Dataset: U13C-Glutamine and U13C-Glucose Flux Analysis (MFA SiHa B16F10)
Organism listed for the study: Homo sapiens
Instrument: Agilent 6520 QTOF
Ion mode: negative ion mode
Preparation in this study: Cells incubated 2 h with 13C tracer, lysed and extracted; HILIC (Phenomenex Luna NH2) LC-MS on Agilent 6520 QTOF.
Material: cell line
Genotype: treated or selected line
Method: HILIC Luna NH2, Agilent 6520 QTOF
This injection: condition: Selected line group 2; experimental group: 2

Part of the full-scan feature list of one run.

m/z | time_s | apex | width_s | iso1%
820.577 | 481 | 1.7e3 | 58 | -
521.027 | 481 | 1.0e3 | 14 | -
800.548 | 482 | 1.7e3 | 43 | -
499.051 | 482 | 1.7e3 | 16 | -
700.526 | 483 | 2.7e3 | 61 | -
385.083 | 484 | 1.3e3 | 6 | -
286.977 | 485 | 1.7e3 | 27 | -
419.956 | 485 | 1.6e3 | 31 | -
164.068 | 485 | 1.3e3 | 4 | -
321.107 | 486 | 1.4e3 | 22 | -
752.547 | 486 | 1.2e3 | 22 | -
381.111 | 487 | 2.1e3 | 13 | -
321.103 | 488 | 1.5e3 | 21 | -
272.103 | 489 | 1.2e3 | 5 | -
777.557 | 491 | 2.6e3 | 82 | -
796.563 | 491 | 1.2e3 | 19 | -
385.089 | 491 | 1.0e3 | 10 | -
272.101 | 492 | 1.1e3 | 39 | -
211.073 | 493 | 1.9e3 | 16 | -
753.551 | 493 | 1.3e3 | 96 | -
265.047 | 494 | 2.2e3 | 26 | -
316.110 | 494 | 1.9e3 | 9 | -
353.136 | 495 | 1.1e3 | 56 | -
263.005 | 496 | 1.7e3 | 18 | -
802.582 | 496 | 1.4e3 | 61 | -
164.069 | 496 | 1.4e3 | 20 | -
187.105 | 496 | 1.1e3 | 24 | -
286.097 | 497 | 1.5e3 | 21 | -
300.003 | 497 | 1.1e3 | 4 | -
817.574 | 497 | 1.1e3 | 53 | -
291.099 | 497 | 1.0e3 | 20 | -
465.163 | 498 | 1.3e3 | 16 | -
192.066 | 498 | 1.1e3 | 15 | -
701.525 | 499 | 1.7e3 | 65 | -
292.015 | 499 | 1.6e3 | 23 | -
222.025 | 499 | 1.2e3 | 24 | -
209.059 | 499 | 1.0e3 | 14 | -
285.044 | 500 | 1.4e3 | 18 | -
826.562 | 501 | 1.6e3 | 51 | -
726.542 | 501 | 1.3e3 | 68 | -
253.018 | 501 | 1.2e3 | 43 | -
300.111 | 501 | 1.2e3 | 11 | -
236.021 | 501 | 9.8e2 | 25 | -
227.199 | 502 | 1.5e3 | 57 | -
215.051 | 502 | 1.2e3 | 11 | -
375.150 | 503 | 1.2e3 | 16 | 26
140.031 | 504 | 2.4e3 | 18 | -
465.171 | 504 | 1.4e3 | 24 | -
259.091 | 505 | 3.0e3 | 18 | -
300.002 | 505 | 1.1e3 | 13 | -
290.064 | 505 | 1.0e3 | 7 | -
286.100 | 506 | 1.7e3 | 8 | -
204.064 | 506 | 1.6e3 | 19 | -
275.102 | 506 | 1.5e3 | 32 | -
120.044 | 506 | 1.4e3 | 8 | -
275.056 | 506 | 1.2e3 | 14 | -
845.613 | 507 | 1.0e3 | 24 | -
330.116 | 509 | 2.4e3 | 5 | -
819.602 | 510 | 1.1e3 | 23 | -
795.565 | 511 | 1.5e3 | 32 | -
178.006 | 511 | 1.3e3 | 5 | -
299.999 | 511 | 1.1e3 | 25 | -
263.048 | 512 | 1.4e3 | 13 | -
176.040 | 513 | 2.6e3 | 34 | -
176.007 | 513 | 2.1e3 | 35 | -
263.002 | 513 | 1.0e3 | 28 | -
574.494 | 515 | 1.3e3 | 44 | -
778.563 | 516 | 2.4e3 | 86 | -
795.558 | 516 | 1.7e3 | 37 | -
276.048 | 518 | 1.0e3 | 7 | -
306.066 | 519 | 1.0e3 | 8 | -
804.599 | 522 | 1.6e3 | 57 | -
289.061 | 522 | 1.5e3 | 18 | -
330.100 | 522 | 1.2e3 | 10 | -
245.092 | 522 | 1.2e3 | 46 | -
120.041 | 524 | 1.7e3 | 22 | -
828.576 | 525 | 1.1e3 | 29 | -
820.568 | 526 | 1.4e3 | 48 | -
798.569 | 526 | 1.2e3 | 41 | -
806.988 | 528 | 2.2e3 | 42 | -
754.549 | 528 | 1.8e3 | 59 | 43
444.129 | 528 | 1.6e3 | 6 | -
779.565 | 529 | 1.6e3 | 90 | -
796.562 | 530 | 1.6e3 | 69 | -
330.092 | 531 | 1.5e3 | 9 | -
262.057 | 531 | 1.0e3 | 13 | -
521.113 | 531 | 1.0e3 | 41 | -
290.063 | 532 | 1.6e3 | 21 | -
391.116 | 532 | 1.0e3 | 33 | -
292.071 | 533 | 1.9e3 | 48 | -
768.549 | 533 | 1.5e3 | 61 | -
242.078 | 534 | 1.4e3 | 67 | -
132.010 | 534 | 1.2e3 | 21 | -
730.542 | 534 | 1.1e3 | 63 | -
794.556 | 535 | 2.7e3 | 82 | -
635.208 | 537 | 2.7e3 | 80 | -
265.145 | 537 | 1.8e3 | 39 | -
255.095 | 537 | 1.8e3 | 29 | -
263.052 | 538 | 2.9e3 | 9 | 17
797.562 | 538 | 1.4e3 | 63 | -
756.550 | 538 | 1.0e3 | 59 | -
120.047 | 539 | 1.1e3 | 11 | -
636.210 | 540 | 1.5e3 | 86 | -
806.590 | 540 | 1.2e3 | 58 | 77
304.061 | 541 | 1.7e3 | 48 | -
637.207 | 541 | 1.7e3 | 71 | -
815.565 | 541 | 1.1e3 | 25 | -
245.093 | 541 | 1.1e3 | 10 | -
339.033 | 542 | 1.9e3 | 63 | -
519.110 | 542 | 1.8e3 | 66 | -
372.131 | 542 | 1.0e3 | 8 | -
306.068 | 543 | 1.1e3 | 17 | -
208.069 | 543 | 1.0e3 | 9 | -
389.121 | 544 | 2.4e3 | 64 | -
444.133 | 544 | 1.8e3 | 32 | -
316.062 | 544 | 1.4e3 | 36 | -
250.046 | 544 | 1.2e3 | 19 | -
784.569 | 544 | 1.1e3 | 53 | -
515.268 | 544 | 9.9e2 | 8 | -
288.065 | 545 | 2.6e3 | 62 | -
317.088 | 545 | 1.2e3 | 6 | -
809.573 | 545 | 1.1e3 | 52 | -
402.138 | 545 | 1.0e3 | 28 | -
521.118 | 546 | 1.0e3 | 7 | -
331.101 | 547 | 2.8e3 | 35 | -
781.570 | 548 | 2.4e3 | 58 | -
332.089 | 548 | 1.4e3 | 24 | -
401.004 | 548 | 1.0e3 | 10 | -
783.571 | 549 | 1.8e3 | 55 | -
223.048 | 550 | 2.7e3 | 30 | -
276.048 | 550 | 1.9e3 | 39 | -
306.071 | 550 | 1.3e3 | 14 | -
391.123 | 550 | 1.1e3 | 39 | -
369.239 | 551 | 2.2e3 | 59 | 30
327.032 | 551 | 1.8e3 | 8 | -
330.081 | 552 | 1.9e3 | 28 | -
317.093 | 552 | 1.5e3 | 17 | -
289.061 | 552 | 1.3e3 | 15 | -
762.528 | 552 | 1.2e3 | 22 | 59
271.152 | 552 | 1.1e3 | 37 | -
810.555 | 552 | 1.1e3 | 64 | -
347.088 | 553 | 2.4e3 | 63 | 29
333.105 | 553 | 1.0e3 | 19 | -
327.026 | 554 | 2.1e3 | 15 | 31
262.058 | 554 | 1.2e3 | 12 | -
828.572 | 554 | 1.1e3 | 41 | -
782.564 | 555 | 2.4e3 | 55 | -
808.568 | 555 | 2.1e3 | 46 | -
259.920 | 555 | 1.9e3 | 31 | -
368.245 | 555 | 1.5e3 | 54 | -
380.905 | 555 | 1.3e3 | 13 | -
198.952 | 555 | 1.3e3 | 35 | -
811.566 | 555 | 1.3e3 | 41 | -
290.066 | 556 | 1.5e3 | 19 | -
311.909 | 556 | 1.0e3 | 20 | -
248.041 | 557 | 3.0e3 | 63 | -
314.905 | 557 | 1.9e3 | 22 | -
333.099 | 557 | 1.0e3 | 13 | -
329.921 | 558 | 1.6e3 | 18 | -
372.134 | 558 | 1.5e3 | 30 | -
217.029 | 558 | 1.4e3 | 22 | -
332.094 | 558 | 1.4e3 | 14 | -
365.030 | 558 | 1.3e3 | 28 | -
260.917 | 558 | 1.2e3 | 10 | -
242.081 | 558 | 1.2e3 | 7 | -
374.140 | 558 | 1.2e3 | 8 | -
289.068 | 558 | 1.2e3 | 11 | -
313.905 | 558 | 1.0e3 | 5 | -
278.113 | 558 | 1.0e3 | 12 | -
263.053 | 559 | 2.5e3 | 22 | -
332.915 | 559 | 2.4e3 | 35 | -
276.932 | 559 | 1.7e3 | 28 | -
316.064 | 559 | 1.5e3 | 15 | -
257.923 | 560 | 2.6e3 | 27 | -
390.126 | 560 | 1.3e3 | 17 | -
830.583 | 560 | 1.0e3 | 11 | -
329.094 | 561 | 3.0e3 | 25 | -
328.151 | 561 | 2.1e3 | 26 | -
395.970 | 561 | 1.5e3 | 8 | -
217.117 | 562 | 2.4e3 | 12 | -
215.067 | 562 | 2.3e3 | 10 | -
388.129 | 562 | 2.2e3 | 39 | -
806.587 | 562 | 1.3e3 | 68 | -
260.920 | 562 | 1.3e3 | 20 | -
795.560 | 562 | 1.2e3 | 30 | -
803.570 | 562 | 1.1e3 | 17 | -
303.076 | 562 | 1.0e3 | 33 | -
420.140 | 562 | 1.0e3 | 7 | -
392.962 | 563 | 1.3e3 | 7 | -
380.903 | 563 | 1.1e3 | 16 | -
394.969 | 563 | 1.0e3 | 12 | -
258.143 | 563 | 1.0e3 | 19 | -
173.089 | 564 | 1.2e3 | 12 | -
352.127 | 564 | 1.2e3 | 5 | -
364.123 | 564 | 1.1e3 | 31 | -
300.038 | 565 | 2.1e3 | 19 | -
304.078 | 565 | 1.4e3 | 7 | -
225.084 | 565 | 1.3e3 | 12 | -
180.058 | 565 | 1.1e3 | 7 | -
239.069 | 566 | 3.0e3 | 13 | -
309.082 | 566 | 1.6e3 | 19 | -
804.586 | 566 | 1.4e3 | 22 | -
242.079 | 566 | 1.1e3 | 21 | -
144.047 | 567 | 1.0e3 | 12 | -
115.021 | 568 | 3.0e3 | 11 | -
408.080 | 568 | 2.6e3 | 12 | -
290.997 | 568 | 1.8e3 | 15 | -
779.575 | 568 | 1.2e3 | 24 | -
778.574 | 568 | 1.2e3 | 27 | -
297.026 | 568 | 1.1e3 | 26 | -
117.033 | 568 | 1.0e3 | 12 | -
221.012 | 569 | 3.1e3 | 9 | -
405.070 | 569 | 2.1e3 | 14 | -
312.091 | 569 | 2.0e3 | 16 | -
196.007 | 569 | 2.0e3 | 13 | -
389.117 | 569 | 1.7e3 | 7 | -
419.087 | 569 | 1.6e3 | 10 | -
271.977 | 569 | 1.5e3 | 13 | -
301.999 | 570 | 3.1e3 | 14 | -
120.037 | 570 | 1.3e3 | 32 | -
257.925 | 570 | 1.3e3 | 10 | -
287.988 | 570 | 1.1e3 | 13 | -
130.086 | 570 | 1.0e3 | 37 | -
192.997 | 571 | 1.8e3 | 19 | -
269.977 | 571 | 1.7e3 | 17 | -
298.989 | 571 | 1.5e3 | 11 | -
130.082 | 571 | 1.1e3 | 16 | -
226.025 | 571 | 1.1e3 | 14 | -
211.075 | 572 | 1.1e3 | 8 | -
407.078 | 572 | 1.1e3 | 12 | -
352.129 | 573 | 1.0e3 | 16 | -
422.101 | 574 | 1.5e3 | 8 | -
275.106 | 575 | 1.0e3 | 13 | -
802.564 | 576 | 2.3e3 | 41 | -
289.062 | 579 | 1.6e3 | 27 | -
180.065 | 579 | 1.2e3 | 44 | -
176.045 | 580 | 2.6e3 | 6 | -
803.563 | 581 | 1.3e3 | 30 | -
208.072 | 582 | 1.6e3 | 15 | -
292.893 | 582 | 1.0e3 | 9 | -
160.061 | 583 | 2.8e3 | 15 | -
116.071 | 583 | 1.8e3 | 67 | -
804.605 | 584 | 2.1e3 | 51 | -
286.101 | 584 | 1.1e3 | 20 | -
174.081 | 585 | 1.7e3 | 9 | -
265.147 | 585 | 1.6e3 | 30 | 23
263.048 | 585 | 1.1e3 | 8 | -
161.993 | 586 | 1.7e3 | 20 | -
126.017 | 587 | 1.2e3 | 26 | -
104.035 | 588 | 2.0e3 | 22 | -
146.037 | 588 | 1.3e3 | 15 | -
211.072 | 588 | 1.2e3 | 8 | -
231.062 | 589 | 1.4e3 | 17 | -
522.277 | 589 | 1.4e3 | 8 | -
146.042 | 590 | 1.4e3 | 16 | -
199.072 | 591 | 2.2e3 | 13 | -
818.585 | 591 | 1.2e3 | 93 | -
406.155 | 591 | 1.0e3 | 18 | -
157.122 | 592 | 1.8e3 | 120 | -
465.172 | 592 | 1.7e3 | 38 | -
216.086 | 593 | 2.6e3 | 25 | -
215.035 | 593 | 2.6e3 | 19 | -
304.065 | 593 | 2.5e3 | 29 | -
276.061 | 593 | 1.1e3 | 8 | -
144.029 | 593 | 1.1e3 | 22 | -
402.054 | 593 | 1.1e3 | 24 | -
211.077 | 594 | 1.3e3 | 10 | -
281.093 | 595 | 1.4e3 | 18 | -
609.140 | 595 | 1.3e3 | 12 | -
345.108 | 596 | 1.2e3 | 9 | -
155.064 | 597 | 3.1e3 | 10 | -
399.057 | 597 | 2.5e3 | 24 | -
549.175 | 597 | 1.9e3 | 15 | -
225.089 | 597 | 1.3e3 | 22 | -
451.178 | 597 | 1.2e3 | 20 | -
392.068 | 598 | 2.1e3 | 25 | -
392.290 | 599 | 1.1e3 | 62 | -
444.203 | 599 | 1.1e3 | 16 | -
193.054 | 600 | 2.7e3 | 71 | 18
401.056 | 600 | 2.1e3 | 11 | -
439.171 | 600 | 2.1e3 | 14 | -
212.021 | 600 | 1.3e3 | 27 | -
406.158 | 600 | 1.1e3 | 17 | -
255.080 | 601 | 1.6e3 | 9 | -
237.093 | 601 | 1.3e3 | 18 | -
281.097 | 601 | 1.3e3 | 11 | -
1001.918 | 602 | 1.7e3 | 124 | -
176.983 | 602 | 1.5e3 | 28 | -
832.610 | 603 | 9.9e2 | 40 | -
237.090 | 604 | 1.6e3 | 23 | -
208.070 | 605 | 2.0e3 | 124 | -
164.040 | 605 | 1.9e3 | 26 | -
130.042 | 606 | 2.7e3 | 18 | -
131.045 | 606 | 1.3e3 | 23 | -
291.103 | 606 | 1.2e3 | 19 | -
275.106 | 608 | 1.8e3 | 96 | -
235.180 | 608 | 1.0e3 | 48 | -
129.041 | 610 | 2.4e3 | 16 | -
283.264 | 610 | 2.3e3 | 87 | -
334.139 | 610 | 1.2e3 | 16 | -
309.113 | 611 | 2.8e3 | 20 | -
217.064 | 611 | 2.7e3 | 6 | -
289.058 | 612 | 1.6e3 | 21 | -
285.047 | 612 | 1.4e3 | 36 | -
301.999 | 612 | 1.0e3 | 17 | -
137.035 | 613 | 1.5e3 | 39 | -
227.201 | 616 | 1.5e3 | 96 | -
211.073 | 616 | 1.3e3 | 12 | -
249.036 | 617 | 2.7e3 | 19 | -
289.063 | 617 | 1.5e3 | 17 | -
331.114 | 617 | 1.4e3 | 31 | -
143.107 | 617 | 9.8e2 | 92 | -
215.048 | 619 | 2.0e3 | 28 | -
192.067 | 619 | 1.7e3 | 25 | -
331.109 | 621 | 1.3e3 | 14 | -
254.958 | 621 | 1.1e3 | 14 | -
291.101 | 621 | 1.1e3 | 12 | -
140.012 | 622 | 1.5e3 | 28 | -
194.935 | 622 | 1.4e3 | 18 | -
289.059 | 623 | 1.4e3 | 7 | -
192.027 | 624 | 1.3e3 | 11 | -
274.054 | 626 | 1.3e3 | 8 | -
405.156 | 627 | 2.5e3 | 93 | -
188.032 | 627 | 2.0e3 | 15 | -
331.266 | 627 | 1.5e3 | 97 | -
816.576 | 627 | 1.4e3 | 75 | -
280.135 | 628 | 2.5e3 | 19 | -
98.025 | 628 | 1.1e3 | 13 | -
173.075 | 628 | 1.0e3 | 21 | -
289.065 | 629 | 1.4e3 | 5 | -
272.116 | 630 | 2.2e3 | 20 | -
842.590 | 632 | 1.3e3 | 67 | -
304.060 | 632 | 1.0e3 | 16 | -
186.973 | 634 | 1.3e3 | 74 | -
318.146 | 634 | 1.2e3 | 70 | -
265.147 | 635 | 1.4e3 | 40 | -
211.071 | 636 | 1.3e3 | 11 | -
219.099 | 636 | 1.2e3 | 19 | -
292.891 | 637 | 2.9e3 | 132 | -
203.067 | 637 | 1.8e3 | 19 | -
205.072 | 637 | 1.4e3 | 14 | -
173.052 | 638 | 1.5e3 | 14 | -
253.020 | 638 | 1.5e3 | 45 | -
337.898 | 640 | 1.1e3 | 24 | -
285.046 | 641 | 1.5e3 | 53 | -
449.286 | 641 | 1.0e3 | 14 | -
212.006 | 642 | 1.4e3 | 13 | -
257.925 | 643 | 1.1e3 | 33 | -
215.018 | 644 | 2.4e3 | 7 | -
234.922 | 644 | 1.1e3 | 11 | -
205.075 | 644 | 1.0e3 | 7 | -
336.899 | 645 | 3.2e3 | 69 | -
196.072 | 645 | 1.6e3 | 20 | -
465.168 | 646 | 1.1e3 | 14 | -
249.036 | 647 | 3.1e3 | 60 | -
310.901 | 647 | 1.9e3 | 35 | -
263.006 | 647 | 1.8e3 | 54 | -
195.041 | 648 | 2.7e3 | 14 | -
210.929 | 649 | 2.3e3 | 57 | -
173.076 | 649 | 1.0e3 | 25 | -
449.290 | 649 | 1.0e3 | 14 | -
239.004 | 650 | 2.2e3 | 17 | -
174.059 | 650 | 1.7e3 | 131 | -
261.056 | 650 | 1.5e3 | 63 | -
192.069 | 651 | 1.7e3 | 95 | -
334.990 | 652 | 1.3e3 | 17 | -
265.145 | 652 | 1.2e3 | 8 | -
316.982 | 652 | 1.0e3 | 18 | -
316.977 | 654 | 1.0e3 | 12 | -
171.139 | 655 | 1.0e3 | 69 | -
304.064 | 657 | 1.3e3 | 16 | -
198.087 | 657 | 1.0e3 | 12 | -
209.071 | 658 | 1.2e3 | 23 | -
172.109 | 658 | 1.1e3 | 14 | -
214.048 | 659 | 1.2e3 | 7 | -
139.043 | 660 | 2.8e3 | 27 | -
193.054 | 660 | 2.8e3 | 63 | -
233.048 | 660 | 1.8e3 | 18 | -
304.061 | 661 | 1.6e3 | 17 | -
274.053 | 662 | 2.5e3 | 31 | -
238.081 | 662 | 2.0e3 | 26 | -
209.074 | 662 | 1.1e3 | 11 | -
156.947 | 663 | 2.5e3 | 40 | -
286.912 | 663 | 2.1e3 | 41 | -
345.091 | 663 | 1.7e3 | 65 | -
288.908 | 663 | 1.2e3 | 26 | -
983.007 | 664 | 1.5e3 | 9 | -
138.941 | 664 | 1.2e3 | 7 | -
327.023 | 664 | 9.8e2 | 36 | -
177.041 | 665 | 2.1e3 | 84 | -
253.020 | 665 | 1.5e3 | 74 | -
288.067 | 666 | 1.2e3 | 21 | -
255.233 | 667 | 2.5e3 | 100 | -
234.925 | 667 | 1.3e3 | 26 | -
120.036 | 667 | 1.1e3 | 30 | -
98.952 | 668 | 1.6e3 | 44 | -
361.186 | 668 | 1.0e3 | 31 | -
156.951 | 669 | 3.1e3 | 52 | -
138.943 | 669 | 1.6e3 | 36 | -
258.925 | 669 | 1.6e3 | 48 | -
